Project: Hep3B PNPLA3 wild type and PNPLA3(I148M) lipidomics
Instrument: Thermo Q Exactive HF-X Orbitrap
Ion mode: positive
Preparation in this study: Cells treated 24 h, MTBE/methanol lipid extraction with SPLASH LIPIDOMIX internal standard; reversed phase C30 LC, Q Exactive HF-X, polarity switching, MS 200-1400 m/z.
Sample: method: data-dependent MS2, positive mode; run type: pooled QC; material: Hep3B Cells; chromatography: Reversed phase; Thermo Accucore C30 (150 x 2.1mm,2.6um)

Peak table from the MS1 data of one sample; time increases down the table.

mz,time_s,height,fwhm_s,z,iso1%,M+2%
866.778,1162,2.1e5,5,-,-,-
827.710,1162,2.8e5,9,1,70,-
1222.103,1162,1.8e5,4,1,73,-
849.693,1162,1.0e6,10,1,60,-
811.677,1163,5.0e5,10,-,-,-
1480.023,1163,3.6e5,8,-,-,-
865.667,1163,3.2e5,10,1,71,-
1459.035,1164,1.0e6,7,-,-,-
545.456,1164,7.5e5,9,-,-,-
1498.055,1164,6.6e5,9,1,65,35
836.764,1164,4.8e5,6,1,47,-
546.459,1164,4.4e5,5,-,-,-
551.494,1164,2.8e5,3,-,-,-
912.798,1164,2.5e5,6,-,-,-
899.709,1164,2.1e6,7,1,67,-
915.683,1164,7.8e5,5,1,65,-
785.662,1164,4.5e5,6,1,73,-
214.573,1164,4.1e5,10,-,-,-
994.840,1164,1.7e5,4,-,-,-
595.471,1165,8.6e5,4,1,41,-
535.471,1165,8.3e5,7,1,43,-
902.620,1165,6.9e5,4,-,-,-
886.991,1165,6.7e5,6,-,-,-
563.502,1165,4.4e5,5,1,42,-
481.424,1165,4.1e5,4,-,-,-
889.666,1165,3.9e5,4,1,47,-
302.794,1165,3.5e5,6,-,-,-
938.787,1165,3.4e5,5,1,58,-
851.953,1165,2.3e5,10,-,-,-
523.471,1165,1.4e6,5,1,40,-
877.726,1165,1.1e6,6,1,67,-
873.694,1165,1.1e6,4,1,66,-
1497.049,1165,7.9e5,9,-,-,-
851.710,1165,7.7e5,4,1,68,-
561.487,1165,6.4e5,9,-,-,-
903.637,1165,4.7e5,5,-,-,-
578.521,1165,4.3e5,6,-,-,-
887.978,1165,4.3e5,5,-,-,-
1461.042,1165,4.0e5,8,-,-,-
1747.470,1165,3.2e5,5,1,85,-
861.307,1165,3.0e5,3,-,-,-
876.265,1165,3.0e5,3,-,-,-
931.020,1165,2.7e5,5,-,-,-
1771.473,1165,2.5e5,3,1,106,105
1722.460,1165,2.3e5,4,-,-,-
837.613,1165,2.1e5,11,-,-,-
781.667,1165,1.8e5,3,-,-,-
540.446,1165,1.7e5,30,-,-,-
754.691,1166,2.6e6,4,1,46,16
835.756,1166,1.2e6,14,-,-,-
507.440,1166,6.3e5,6,-,-,-
723.600,1166,5.4e5,69,-,-,-
571.472,1166,5.1e5,7,1,47,-
211.132,1166,2.4e5,9,-,-,-
869.787,1166,2.2e5,6,-,-,-
778.763,1166,4.0e5,3,-,-,-
1797.488,1166,3.9e5,4,1,99,95
495.440,1166,3.3e5,6,1,45,-
509.455,1166,3.3e5,6,-,-,-
895.654,1166,3.0e5,5,-,-,-
812.680,1166,2.8e5,11,1,79,-
1056.964,1166,2.7e5,10,-,-,-
758.220,1166,2.3e5,10,-,-,-
214.578,1166,1.8e5,5,-,-,-
925.724,1167,2.8e6,6,1,60,30
934.784,1167,2.0e6,7,1,68,-
621.487,1167,1.9e6,4,1,50,-
649.518,1167,1.9e6,5,1,43,-
903.742,1167,1.7e6,5,1,80,24
951.819,1167,1.3e6,6,-,-,-
962.815,1167,1.3e6,6,1,80,29
623.502,1167,1.1e6,5,1,43,-
941.698,1167,1.1e6,6,1,61,30
912.667,1167,1.0e6,5,-,-,-
928.980,1167,1.0e6,5,-,-,-
1460.038,1167,1.0e6,6,-,-,-
1443.009,1167,8.1e5,6,-,-,-
913.655,1167,6.7e5,5,-,-,-
929.995,1167,6.3e5,5,-,-,-
1442.005,1167,4.7e5,7,-,-,-
562.490,1167,3.9e5,7,-,-,-
759.715,1167,3.8e5,50,-,-,-
551.501,1167,3.7e5,3,-,-,-
736.542,1167,3.4e5,7,-,-,-
533.455,1167,3.3e5,9,-,-,-
217.104,1167,3.2e5,4,-,-,-
526.430,1167,3.0e5,25,-,-,-
804.779,1167,2.9e5,4,-,-,-
230.188,1167,2.8e5,4,-,-,-
818.675,1167,2.4e5,5,-,-,-
1017.867,1167,2.1e5,3,-,-,-
914.647,1167,2.1e5,7,-,-,-
628.499,1167,1.9e5,10,-,-,-
788.614,1167,1.9e5,3,-,-,-
230.439,1167,1.9e5,5,-,-,-
391.283,1167,1.8e5,87,-,-,-
1016.862,1167,1.7e5,5,-,-,-
700.605,1167,1.7e5,28,-,-,-
680.479,1167,1.7e5,21,-,-,-
976.834,1167,1.3e6,10,1,84,-
911.775,1167,4.6e5,5,-,-,-
1823.506,1167,3.7e5,3,1,147,90
718.644,1167,3.4e5,7,-,-,-
302.790,1167,3.4e5,6,-,-,-
1485.049,1167,2.9e5,6,1,100,-
964.907,1167,2.2e5,10,-,-,-
827.650,1167,1.9e5,6,-,-,-
863.788,1167,1.8e5,12,-,-,-
600.467,1168,2.0e5,11,-,-,-
1003.851,1169,2.8e5,7,-,-,-
239.127,1169,1.8e5,32,-,-,-
1487.059,1169,1.7e5,3,-,-,-
1022.815,1169,8.8e5,4,1,70,-
313.321,1169,2.8e5,15,-,-,-
930.760,1169,2.0e5,7,-,-,-
959.788,1170,2.9e5,5,-,-,-
1593.439,1170,2.2e5,4,-,-,-
587.502,1170,1.9e5,9,1,52,-
639.581,1170,1.7e5,21,-,-,-
866.669,1170,1.7e5,4,-,-,-
1548.385,1170,3.0e5,5,-,-,-
955.349,1170,1.9e5,4,-,-,-
938.334,1170,1.9e5,4,-,-,-
682.615,1170,1.7e5,2,-,-,-
882.753,1170,2.9e6,12,1,57,-
975.818,1170,2.4e6,7,-,-,-
996.800,1170,1.6e6,4,1,82,-
951.741,1170,9.5e5,5,1,61,23
1549.387,1170,4.8e5,5,1,38,-
1565.411,1170,3.6e5,5,1,108,61
967.713,1170,3.4e5,7,1,72,46
988.831,1170,3.2e5,7,1,74,-
647.502,1170,2.9e5,5,1,56,-
797.740,1170,2.8e5,5,-,-,-
710.643,1170,2.2e5,4,1,57,-
887.786,1171,5.7e5,12,-,-,-
837.693,1171,4.0e5,8,1,57,26
1594.446,1171,3.0e5,3,1,49,-
931.915,1171,1.7e5,5,1,84,-
856.738,1172,8.9e5,5,-,-,-
369.351,1172,4.3e5,11,-,-,-
888.761,1172,2.0e5,11,1,74,-
863.710,1172,2.1e5,6,1,54,-
951.882,1173,4.4e5,5,1,66,23
977.754,1173,2.1e5,7,-,-,-
996.943,1173,1.7e5,6,1,80,-
1647.446,1173,1.1e6,4,1,125,103
1001.833,1173,7.6e5,9,1,47,-
1646.446,1173,5.8e5,4,-,-,-
970.784,1174,1.0e6,5,1,70,-
758.712,1174,5.9e5,62,-,-,-
968.912,1174,3.0e5,4,1,80,-
1377.978,1174,2.6e5,10,-,-,-
1674.464,1174,2.0e5,3,1,136,-
1010.817,1174,1.8e5,6,1,66,-
1057.966,1174,1.8e5,6,-,-,-
1395.005,1175,4.5e5,13,-,-,-
383.330,1175,2.9e5,4,-,-,-
1250.135,1175,2.8e5,5,-,-,-
464.373,1175,2.0e5,9,-,-,-
1407.003,1175,1.8e5,11,-,-,-
892.686,1175,4.9e5,5,-,-,-
984.802,1175,3.0e5,6,1,81,-
565.566,1175,2.3e5,7,-,-,-
1267.155,1175,2.0e5,3,-,-,-
875.709,1176,2.0e6,6,1,66,-
1421.019,1176,1.7e6,13,-,-,-
912.800,1176,1.2e6,6,1,55,27
919.702,1176,2.4e5,4,-,-,-
339.289,1176,1.9e5,3,-,-,-
571.471,1177,1.6e6,5,1,39,-
891.683,1177,7.0e5,5,-,-,-
954.840,1177,4.1e5,4,-,-,-
865.668,1177,2.8e5,3,-,-,-
761.586,1177,2.2e5,3,-,-,-
920.819,1177,2.0e5,3,-,-,-
1697.453,1177,2.0e5,3,1,92,-
1478.003,1177,1.9e5,3,-,-,-
901.724,1177,2.2e6,6,1,66,-
938.816,1177,1.3e6,5,1,45,-
849.693,1177,8.2e5,4,1,66,-
1404.996,1177,8.0e5,13,1,46,-
863.301,1177,8.0e5,5,-,-,-
419.315,1177,5.2e5,12,-,-,-
1397.013,1177,2.9e5,10,-,-,-
890.960,1177,2.5e5,4,-,-,-
880.337,1177,2.0e5,3,-,-,-
879.742,1178,1.9e6,6,1,73,-
878.303,1178,8.2e5,6,-,-,-
917.697,1178,7.1e5,5,1,72,-
889.970,1178,6.6e5,4,-,-,-
1775.502,1178,4.4e5,3,1,120,92
687.630,1178,3.2e5,25,-,-,-
851.953,1178,3.2e5,3,-,-,-
929.750,1178,3.0e5,3,-,-,-
658.595,1178,2.8e5,4,-,-,-
597.487,1178,2.1e6,5,1,41,-
952.832,1178,1.8e6,5,1,57,-
599.502,1178,1.3e6,5,1,50,-
1459.033,1178,6.4e5,9,-,-,-
